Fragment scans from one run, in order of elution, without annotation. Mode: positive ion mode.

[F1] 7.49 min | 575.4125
(194.0915, 0.16)
(265.1787, 0.15)
(288.9203, 0.22)
(289.1429, 0.18)
(290.1625, 0.19)
(290.2083, 0.22)
(307.1876, 0.21)
(308.2045, 0.17)
(309.1158, 0.15)
(311.2495, 0.16)
(394.3442, 0.16)
(405.2200, 0.16)
(573.3485, 0.24)
(575.4102, 1.00)

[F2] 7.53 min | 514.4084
(133.0826, 0.25)
(205.1298, 0.19)
(230.1375, 0.31)
(253.0621, 0.30)
(263.1241, 0.18)
(295.2013, 0.19)
(302.2151, 0.18)
(342.2600, 1.00)
(343.2522, 0.28)
(376.3065, 0.18)
(398.3316, 0.19)
(415.6868, 0.21)
(425.2283, 0.19)
(443.2691, 0.19)

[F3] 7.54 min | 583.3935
(286.3031, 0.33)
(293.2008, 0.32)
(301.3680, 0.33)
(302.2039, 0.79)
(303.2097, 0.34)
(354.2014, 0.35)
(356.2796, 0.36)
(362.9108, 0.32)
(363.2597, 0.31)
(385.0320, 0.34)
(388.2489, 0.35)
(401.2704, 0.31)
(562.3771, 0.36)
(583.3885, 1.00)

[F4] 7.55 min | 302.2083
(104.9508, 0.47)
(105.0691, 0.56)
(109.0621, 0.54)
(119.0868, 1.00)
(126.0512, 0.46)
(133.1016, 0.51)
(173.1391, 0.48)
(185.0460, 0.51)
(185.1137, 0.79)
(190.9045, 0.53)
(215.1727, 0.47)
(232.8945, 0.63)
(263.9254, 0.66)
(265.1037, 0.48)

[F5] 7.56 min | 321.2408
(94.0671, 0.96)
(121.0583, 0.89)
(123.1100, 0.95)
(125.9239, 0.86)
(133.0941, 0.62)
(135.0761, 0.62)
(144.0879, 0.66)
(147.1091, 1.00)
(157.1030, 0.82)
(181.0500, 0.79)
(204.0680, 0.84)
(225.0613, 0.75)
(263.1209, 0.66)
(277.0771, 0.71)

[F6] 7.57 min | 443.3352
(116.9398, 0.14)
(130.0851, 0.10)
(167.1449, 0.11)
(176.0662, 0.10)
(203.1082, 0.14)
(209.1186, 0.22)
(235.0958, 0.11)
(312.1919, 0.11)
(340.9883, 0.13)
(344.1416, 0.10)
(398.8264, 0.11)
(424.2974, 0.10)
(441.2742, 0.14)
(443.3322, 1.00)

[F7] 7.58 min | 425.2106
(123.1189, 0.47)
(131.0858, 0.66)
(148.1126, 0.52)
(197.0946, 0.59)
(235.1202, 1.00)
(236.1682, 0.56)
(237.2307, 0.48)
(255.0990, 0.48)
(311.2958, 0.53)
(319.1901, 0.48)
(347.0498, 0.48)
(355.2249, 0.48)
(362.1076, 0.49)
(365.1819, 0.49)

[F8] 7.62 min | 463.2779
(95.0854, 0.84)
(123.0387, 0.78)
(153.0461, 0.72)
(162.1348, 0.72)
(169.0211, 0.75)
(174.0467, 0.90)
(213.1663, 0.80)
(226.1418, 1.00)
(276.2004, 0.87)
(293.2048, 0.74)
(311.2541, 0.81)
(348.7581, 0.77)
(402.2646, 0.77)
(415.1530, 0.78)

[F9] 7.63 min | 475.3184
(177.0556, 0.52)
(194.0860, 0.58)
(238.1271, 0.54)
(238.1516, 0.56)
(249.1927, 0.61)
(302.1465, 0.62)
(316.9827, 0.55)
(332.2979, 0.54)
(335.1848, 0.67)
(377.1147, 0.63)
(397.2982, 0.52)
(414.2727, 0.65)
(440.9599, 0.55)
(473.3268, 1.00)

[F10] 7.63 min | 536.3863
(197.1229, 0.44)
(213.1053, 0.46)
(282.3069, 0.59)
(294.1769, 0.44)
(329.1741, 0.54)
(341.0881, 0.46)
(346.0648, 0.46)
(350.1533, 0.46)
(352.2047, 0.46)
(367.2278, 0.54)
(424.2635, 0.72)
(491.3034, 0.44)
(534.3401, 0.49)
(536.3891, 1.00)

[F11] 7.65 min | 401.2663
(95.0834, 0.40)
(121.0979, 0.41)
(122.0745, 0.39)
(174.8826, 0.47)
(178.1058, 0.46)
(223.0894, 0.36)
(239.9579, 0.34)
(270.9792, 0.40)
(290.1523, 0.34)
(304.2709, 0.36)
(307.1815, 0.54)
(308.2346, 0.37)
(387.3168, 0.38)
(399.3109, 1.00)

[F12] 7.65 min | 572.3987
(157.1021, 1.00)
(201.1249, 0.45)
(209.1462, 0.49)
(284.9312, 0.45)
(291.2227, 0.72)
(295.1915, 0.52)
(297.8236, 0.41)
(302.2062, 0.51)
(303.2198, 0.40)
(361.2791, 0.44)
(382.1013, 0.41)
(389.2306, 0.40)
(437.1938, 0.39)
(487.3463, 0.41)

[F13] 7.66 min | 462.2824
(95.0504, 0.55)
(173.1131, 0.51)
(208.1342, 0.46)
(267.0781, 0.47)
(289.1293, 0.48)
(300.0569, 0.58)
(304.1771, 0.58)
(305.1429, 0.48)
(391.2161, 0.64)
(400.2551, 0.48)
(401.2951, 0.64)
(402.2645, 0.55)
(459.3405, 0.55)
(462.2809, 1.00)

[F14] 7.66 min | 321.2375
(109.0997, 0.23)
(135.1203, 0.27)
(155.0594, 0.26)
(165.0495, 0.22)
(210.1065, 1.00)
(211.1158, 0.29)
(225.0945, 0.23)
(231.1365, 0.26)
(242.0838, 0.31)
(251.8830, 0.25)
(291.7037, 0.34)
(319.1514, 0.47)
(319.1976, 0.31)
(319.3363, 0.29)

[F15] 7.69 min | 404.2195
(107.0885, 0.60)
(109.1019, 0.64)
(135.0995, 0.64)
(179.0981, 0.58)
(207.1249, 0.61)
(224.0558, 1.00)
(277.1507, 0.86)
(283.1972, 0.62)
(289.1126, 0.60)
(293.1368, 0.74)
(327.2020, 0.71)
(329.1671, 0.64)
(343.1830, 0.69)
(402.2631, 0.81)

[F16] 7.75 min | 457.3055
(117.0757, 0.75)
(121.0651, 0.77)
(123.0396, 0.65)
(153.1324, 0.79)
(195.0966, 0.68)
(223.1281, 0.66)
(228.0215, 0.69)
(247.0808, 0.94)
(262.1663, 0.68)
(293.1693, 0.77)
(319.2298, 0.66)
(331.2139, 0.70)
(345.1807, 1.00)
(455.2803, 0.75)

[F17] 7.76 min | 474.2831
(109.0975, 0.29)
(135.1155, 0.32)
(202.1201, 1.00)
(220.1302, 0.49)
(229.1676, 0.30)
(238.1452, 0.35)
(277.1436, 0.31)
(338.9884, 0.35)
(362.1541, 0.31)
(373.2359, 0.30)
(409.1393, 0.31)
(414.2594, 0.38)
(415.2543, 0.37)
(474.2789, 0.47)

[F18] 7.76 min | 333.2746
(95.0891, 0.02)
(109.1035, 0.04)
(110.0985, 0.02)
(111.1338, 0.02)
(121.1000, 0.02)
(137.0949, 0.03)
(152.1053, 0.08)
(165.0864, 0.02)
(191.1055, 0.03)
(195.0867, 0.13)
(209.0625, 0.02)
(224.1262, 1.00)
(263.0307, 0.02)
(331.2111, 0.04)

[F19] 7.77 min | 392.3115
(134.0949, 0.52)
(154.0818, 0.43)
(192.0476, 0.52)
(203.1026, 0.45)
(262.1717, 1.00)
(276.1902, 0.43)
(285.1561, 0.44)
(286.1703, 0.61)
(293.9888, 0.59)
(311.2291, 0.47)
(333.1942, 0.44)
(355.2775, 0.44)
(389.2538, 0.66)
(390.3305, 0.48)

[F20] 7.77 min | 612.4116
(168.1061, 0.41)
(169.0830, 0.36)
(180.1087, 0.36)
(264.2426, 0.41)
(347.1797, 0.37)
(357.2122, 0.47)
(359.2502, 0.36)
(375.3063, 0.36)
(472.7670, 0.39)
(506.7839, 0.45)
(527.3068, 0.36)
(609.3295, 0.40)
(610.3487, 0.39)
(612.4025, 1.00)

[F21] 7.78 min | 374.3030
(95.0968, 0.38)
(125.0911, 0.36)
(177.1188, 0.39)
(188.1071, 0.45)
(203.1365, 0.38)
(251.1787, 0.40)
(259.1265, 0.37)
(262.1454, 0.45)
(264.1162, 0.53)
(269.2451, 0.37)
(299.1883, 0.46)
(315.2305, 0.38)
(330.1998, 0.43)
(374.3004, 1.00)

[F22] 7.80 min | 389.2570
(141.0509, 0.21)
(149.0150, 0.17)
(159.0448, 0.16)
(171.0243, 0.17)
(194.1743, 0.16)
(238.2187, 0.20)
(270.2290, 0.16)
(275.1689, 0.17)
(285.1649, 0.22)
(329.1735, 0.20)
(342.1727, 0.17)
(347.3279, 0.17)
(368.3798, 0.16)
(389.2525, 1.00)

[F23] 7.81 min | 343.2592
(98.0976, 0.69)
(104.9897, 0.58)
(105.0673, 0.65)
(126.1288, 1.00)
(130.0126, 0.47)
(130.0546, 0.57)
(133.0989, 0.51)
(169.1064, 0.77)
(175.0011, 0.47)
(197.0865, 0.47)
(214.2107, 0.46)
(273.1580, 0.54)
(327.1585, 0.62)
(341.3858, 0.54)

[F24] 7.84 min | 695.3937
(123.0376, 0.47)
(131.0745, 0.43)
(159.0752, 0.44)
(191.1304, 0.43)
(211.1340, 0.42)
(212.1996, 0.45)
(232.9283, 0.50)
(302.0737, 0.45)
(333.2682, 0.60)
(374.2887, 0.47)
(412.1404, 0.50)
(673.2123, 0.47)
(693.4788, 0.48)
(695.3870, 1.00)

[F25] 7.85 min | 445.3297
(101.0527, 0.33)
(137.1358, 0.29)
(173.0686, 0.31)
(197.0278, 0.39)
(266.1908, 0.37)
(277.1736, 0.31)
(281.1575, 0.30)
(299.7364, 0.29)
(317.2071, 0.31)
(365.1367, 0.33)
(383.2070, 0.32)
(384.2597, 0.29)
(401.3189, 0.34)
(445.3249, 1.00)

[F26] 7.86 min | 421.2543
(99.0400, 0.25)
(104.9672, 0.27)
(109.0975, 0.26)
(153.0561, 0.82)
(200.0394, 0.33)
(207.1359, 0.26)
(219.0409, 0.28)
(238.1267, 0.35)
(271.2476, 0.26)
(275.1227, 0.45)
(293.1430, 0.40)
(320.1509, 0.30)
(400.1631, 0.32)
(419.2757, 1.00)

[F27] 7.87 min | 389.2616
(119.0933, 0.41)
(160.0832, 0.46)
(165.0339, 0.43)
(171.1128, 0.43)
(179.1376, 0.40)
(199.1060, 0.40)
(233.0769, 0.43)
(271.1656, 0.40)
(331.2121, 0.45)
(334.8564, 0.47)
(341.7201, 0.39)
(381.4164, 0.43)
(387.2953, 0.55)
(389.2564, 1.00)

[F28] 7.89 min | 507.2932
(125.0187, 0.24)
(197.0745, 0.48)
(220.9360, 0.28)
(231.0938, 0.22)
(237.2214, 0.22)
(253.1336, 0.22)
(373.2126, 0.29)
(392.1924, 0.22)
(407.3375, 0.23)
(445.2450, 0.31)
(447.2650, 0.27)
(467.4502, 0.23)
(505.2785, 0.29)
(505.3285, 1.00)

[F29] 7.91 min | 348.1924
(135.1132, 0.56)
(151.0532, 0.53)
(177.0792, 0.44)
(178.1721, 0.46)
(219.1708, 1.00)
(220.1727, 0.46)
(264.1100, 0.53)
(289.2577, 0.67)
(291.1535, 0.52)
(300.9227, 0.46)
(317.1394, 0.93)
(327.0755, 0.48)
(346.3188, 0.47)
(348.1953, 0.78)

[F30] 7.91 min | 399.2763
(121.0978, 0.19)
(123.0703, 0.19)
(127.1127, 0.19)
(128.0929, 0.24)
(131.0813, 0.20)
(135.0369, 0.20)
(153.0538, 1.00)
(155.0964, 0.19)
(187.1068, 0.18)
(211.0616, 0.18)
(228.1174, 0.19)
(237.1174, 0.20)
(334.2267, 0.20)
(397.4604, 0.20)

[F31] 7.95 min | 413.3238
(127.1084, 0.08)
(130.0490, 0.07)
(135.0879, 0.09)
(153.0525, 0.17)
(169.0082, 0.08)
(187.0744, 0.07)
(211.0503, 0.11)
(223.1103, 0.08)
(247.1297, 0.07)
(253.2115, 0.08)
(295.1907, 0.07)
(337.2139, 0.08)
(367.0257, 0.09)
(413.3217, 1.00)

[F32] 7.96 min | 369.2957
(70.9431, 0.24)
(111.1130, 0.27)
(121.0651, 0.24)
(135.1157, 0.48)
(139.0022, 0.28)
(139.1125, 0.24)
(153.0585, 0.25)
(165.0879, 0.26)
(165.1249, 0.47)
(245.1344, 0.24)
(270.2295, 0.26)
(279.2062, 0.25)
(312.1537, 0.24)
(369.2964, 1.00)

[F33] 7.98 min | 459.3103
(123.0329, 0.16)
(123.1146, 0.14)
(151.1462, 0.14)
(257.2750, 0.15)
(325.2065, 0.17)
(329.1955, 0.13)
(349.2114, 0.15)
(372.1909, 0.15)
(391.2120, 0.14)
(403.2949, 0.14)
(410.0014, 0.14)
(457.2888, 0.19)
(457.3469, 0.42)
(459.3081, 1.00)

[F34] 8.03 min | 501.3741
(107.0862, 0.16)
(170.0548, 0.17)
(193.0583, 0.16)
(236.1251, 0.45)
(237.1377, 0.22)
(249.1012, 0.16)
(291.1936, 0.25)
(335.9389, 0.19)
(350.1825, 0.19)
(392.2031, 0.26)
(439.2848, 0.20)
(442.3604, 0.17)
(444.3042, 0.33)
(501.3755, 1.00)

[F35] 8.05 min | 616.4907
(179.1055, 0.05)
(223.0956, 0.08)
(249.1826, 0.06)
(307.1676, 0.05)
(319.1827, 0.07)
(333.2759, 0.06)
(335.2162, 1.00)
(336.2180, 0.17)
(344.2041, 0.07)
(349.2055, 0.05)
(376.3187, 0.08)
(387.2846, 0.05)
(404.2682, 0.05)
(613.4233, 0.08)

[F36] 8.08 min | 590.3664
(223.0957, 0.55)
(241.1061, 0.40)
(242.1208, 0.40)
(249.1737, 0.38)
(261.1556, 0.38)
(265.1073, 0.43)
(279.1573, 0.40)
(310.7976, 0.38)
(325.2675, 0.45)
(335.2167, 0.94)
(336.2567, 0.41)
(476.2183, 0.41)
(530.3400, 0.70)
(590.3690, 1.00)

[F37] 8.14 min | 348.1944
(109.0976, 0.17)
(156.0424, 0.19)
(180.1463, 0.17)
(219.1714, 1.00)
(237.1391, 0.19)
(246.9419, 0.20)
(252.1579, 0.18)
(288.6828, 0.18)
(293.2081, 0.18)
(317.1398, 0.34)
(319.1479, 0.25)
(323.0997, 0.19)
(335.1512, 0.40)
(336.1997, 0.22)

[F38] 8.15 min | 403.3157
(125.0612, 0.25)
(137.0660, 0.25)
(154.0611, 0.25)
(171.1374, 0.34)
(220.1781, 0.25)
(263.1860, 0.23)
(270.2785, 0.23)
(319.1621, 0.26)
(335.1498, 0.24)
(337.3783, 0.24)
(343.2602, 0.26)
(401.2074, 0.35)
(401.2936, 0.38)
(403.3138, 1.00)

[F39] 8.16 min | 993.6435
(219.1765, 0.14)
(335.2157, 0.52)
(336.2135, 0.18)
(339.1752, 0.13)
(359.1859, 0.13)
(421.2650, 0.14)
(553.2640, 0.16)
(569.2362, 0.19)
(647.5274, 0.13)
(681.4123, 1.00)
(682.4182, 0.47)
(683.4237, 0.33)
(694.9549, 0.15)
(723.0734, 0.17)

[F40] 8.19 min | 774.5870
(288.9224, 0.11)
(335.2191, 0.10)
(366.8990, 0.08)
(375.2493, 0.09)
(376.3148, 0.34)
(377.3190, 0.17)
(379.2001, 0.08)
(402.2558, 0.09)
(419.2756, 0.11)
(421.2535, 1.00)
(422.2576, 0.39)
(423.2878, 0.13)
(482.2171, 0.08)
(560.6697, 0.09)

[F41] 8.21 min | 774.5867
(119.0848, 0.07)
(125.1347, 0.09)
(267.0814, 0.07)
(376.3164, 0.23)
(377.3154, 0.17)
(404.2874, 0.07)
(418.2981, 0.16)
(419.2162, 0.08)
(420.3264, 0.08)
(421.2553, 1.00)
(422.2601, 0.27)
(423.2699, 0.09)
(460.4375, 0.08)
(462.2774, 0.10)

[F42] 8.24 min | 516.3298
(147.0443, 0.16)
(167.0665, 0.19)
(181.0472, 0.14)
(185.0845, 0.19)
(220.1321, 0.19)
(221.1164, 0.14)
(248.1275, 0.36)
(261.1092, 0.15)
(267.1463, 0.14)
(335.2118, 0.43)
(344.1820, 0.25)
(456.3112, 0.17)
(513.3553, 0.19)
(516.3292, 1.00)

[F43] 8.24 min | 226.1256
(95.0505, 0.66)
(99.9754, 0.46)
(113.0304, 0.51)
(131.0269, 0.64)
(154.9853, 0.51)
(164.9884, 0.93)
(167.0039, 0.49)
(174.9829, 0.46)
(182.9940, 1.00)
(183.0323, 0.43)
(191.0371, 0.49)
(202.0153, 0.44)
(206.1551, 0.47)
(210.1176, 0.57)

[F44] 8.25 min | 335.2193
(77.9176, 0.64)
(109.0998, 0.55)
(123.0816, 0.49)
(135.1180, 0.49)
(137.1383, 0.52)
(164.9826, 0.51)
(182.9967, 0.91)
(218.0821, 0.59)
(223.0950, 0.75)
(224.1236, 1.00)
(237.1392, 0.52)
(280.1574, 0.50)
(333.2855, 0.55)
(335.2152, 0.74)

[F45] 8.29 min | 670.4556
(167.1298, 0.59)
(183.1157, 0.60)
(211.1024, 0.86)
(215.1407, 0.67)
(232.1333, 0.65)
(263.1238, 0.92)
(265.1011, 0.64)
(273.2086, 0.58)
(288.9231, 1.00)
(292.9187, 0.77)
(298.1605, 0.64)
(313.1779, 0.60)
(331.2321, 0.63)
(421.2644, 0.80)

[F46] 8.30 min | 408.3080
(108.0412, 0.13)
(148.1130, 0.17)
(149.0953, 0.12)
(150.0874, 0.28)
(164.1004, 0.15)
(176.1046, 0.17)
(178.1161, 0.19)
(194.1147, 0.20)
(206.1513, 0.13)
(237.0901, 0.11)
(250.1754, 1.00)
(251.1790, 0.21)
(278.2053, 0.12)
(405.2861, 0.13)

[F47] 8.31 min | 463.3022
(111.1172, 0.17)
(179.0660, 0.16)
(217.0809, 0.16)
(235.1201, 0.15)
(236.1502, 0.16)
(242.9641, 0.16)
(315.1569, 0.16)
(403.3272, 0.22)
(443.3462, 0.20)
(460.3493, 0.19)
(461.2706, 0.21)
(461.3171, 0.18)
(461.3575, 0.45)
(463.3005, 1.00)

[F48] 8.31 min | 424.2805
(167.1066, 0.38)
(171.1235, 0.38)
(176.1046, 1.00)
(204.1230, 0.39)
(216.0967, 0.41)
(222.1066, 0.48)
(236.1196, 0.54)
(242.1427, 0.36)
(277.2102, 0.40)
(313.2025, 0.75)
(333.1750, 0.37)
(349.2313, 0.70)
(363.1543, 0.44)
(381.2383, 0.39)

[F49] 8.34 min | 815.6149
(221.1708, 0.27)
(250.1756, 0.27)
(388.0495, 0.12)
(418.2887, 0.13)
(419.2822, 0.16)
(430.2900, 1.00)
(431.2939, 0.44)
(434.3228, 0.14)
(435.2633, 0.29)
(461.3517, 0.14)
(528.2720, 0.12)
(578.4204, 0.13)
(615.2483, 0.12)
(813.5146, 0.13)

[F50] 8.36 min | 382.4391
(105.0384, 0.12)
(109.1037, 0.20)
(121.0605, 0.10)
(155.0680, 0.10)
(231.0849, 0.11)
(233.1620, 0.10)
(251.0937, 0.11)
(279.1817, 0.11)
(295.1932, 0.28)
(303.1675, 0.10)
(313.1951, 0.16)
(331.2156, 0.20)
(334.3431, 0.12)
(382.4386, 1.00)

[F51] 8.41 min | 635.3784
(96.0114, 0.26)
(250.1768, 0.42)
(251.0845, 0.34)
(251.1255, 0.28)
(301.2074, 0.32)
(331.2106, 0.44)
(418.2846, 0.27)
(463.2350, 0.36)
(550.2480, 0.28)
(575.3558, 0.32)
(577.3885, 0.25)
(633.3511, 0.26)
(633.4362, 0.34)
(635.3756, 1.00)

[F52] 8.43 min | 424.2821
(123.0395, 0.46)
(133.0621, 0.56)
(134.0949, 0.74)
(148.1166, 1.00)
(149.0937, 0.80)
(149.1123, 0.66)
(153.0509, 0.59)
(176.1054, 0.91)
(210.1201, 0.49)
(222.1097, 0.85)
(281.1674, 0.45)
(295.1979, 0.69)
(313.2047, 0.97)
(331.2128, 0.92)

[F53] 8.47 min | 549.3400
(207.0625, 0.11)
(225.0779, 0.15)
(257.2488, 0.10)
(313.1996, 0.14)
(322.1688, 0.14)
(377.1886, 0.31)
(378.1987, 0.10)
(437.2167, 0.26)
(489.3146, 0.50)
(490.3239, 0.15)
(546.3801, 0.12)
(547.3326, 0.10)
(547.3743, 0.18)
(549.3387, 1.00)

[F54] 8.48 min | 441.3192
(95.0856, 0.13)
(109.0656, 0.31)
(124.0863, 0.12)
(125.0726, 0.13)
(135.0396, 0.12)
(137.0604, 0.27)
(153.0530, 0.32)
(181.0472, 1.00)
(182.0591, 0.19)
(183.1403, 0.14)
(203.0296, 0.12)
(277.1313, 0.13)
(313.1949, 0.17)
(407.3231, 0.12)

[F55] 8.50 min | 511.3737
(107.0534, 0.45)
(109.0622, 0.45)
(123.1168, 0.47)
(169.0960, 0.53)
(188.8807, 0.59)
(196.1961, 0.61)
(220.1264, 0.59)
(222.1147, 0.46)
(248.1235, 1.00)
(249.1161, 0.51)
(250.0982, 0.75)
(295.1538, 0.47)
(448.3461, 0.46)
(450.3840, 0.46)

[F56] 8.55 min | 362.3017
(106.0714, 0.90)
(107.1193, 0.82)
(111.0815, 1.00)
(122.0987, 0.71)
(155.1363, 0.88)
(189.0751, 0.84)
(196.1293, 0.71)
(227.0877, 0.75)
(249.0796, 0.73)
(251.0909, 0.73)
(303.1264, 0.69)
(339.2130, 0.69)
(340.0780, 0.85)
(357.2390, 0.68)

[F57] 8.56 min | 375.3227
(110.9744, 0.22)
(116.0806, 0.22)
(133.1011, 0.23)
(157.0209, 0.24)
(177.0818, 0.23)
(205.1101, 0.29)
(261.1040, 0.24)
(313.2021, 0.22)
(327.1295, 0.26)
(331.2091, 0.23)
(334.2705, 0.28)
(341.1833, 0.24)
(373.2130, 0.36)
(375.3205, 1.00)

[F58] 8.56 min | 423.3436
(109.1038, 0.36)
(137.0726, 0.38)
(144.0689, 0.49)
(182.1552, 0.36)
(187.1422, 0.38)
(195.0575, 0.35)
(195.1214, 0.36)
(211.1599, 0.38)
(249.1013, 0.37)
(250.1768, 0.36)
(251.1316, 1.00)
(306.1239, 0.37)
(339.2162, 0.37)
(388.3513, 0.39)

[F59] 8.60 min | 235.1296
(110.9743, 1.00)
(116.9333, 0.52)
(144.0927, 0.26)
(147.0801, 0.48)
(154.9823, 0.56)
(164.1325, 0.51)
(194.9044, 0.27)
(233.1680, 0.58)

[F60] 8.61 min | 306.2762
(95.0814, 0.44)
(103.0512, 0.44)
(109.0872, 0.45)
(111.0479, 0.48)
(111.0772, 0.39)
(120.0837, 0.30)
(122.0525, 0.40)
(122.0943, 1.00)
(141.0180, 0.57)
(152.9820, 0.44)
(168.9822, 0.39)
(202.9978, 0.26)
(211.0935, 0.47)
(298.1293, 0.38)

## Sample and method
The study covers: Acropora, Porites
Acquired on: maXis
Preparation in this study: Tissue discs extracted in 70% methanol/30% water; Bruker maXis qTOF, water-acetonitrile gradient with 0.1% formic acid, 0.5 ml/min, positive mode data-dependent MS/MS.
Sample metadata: extract: 70% methanol; transect sample: D; method: maXis qTOF positive mode; setting: Millennium island; material: coral or algae tissue disc
Data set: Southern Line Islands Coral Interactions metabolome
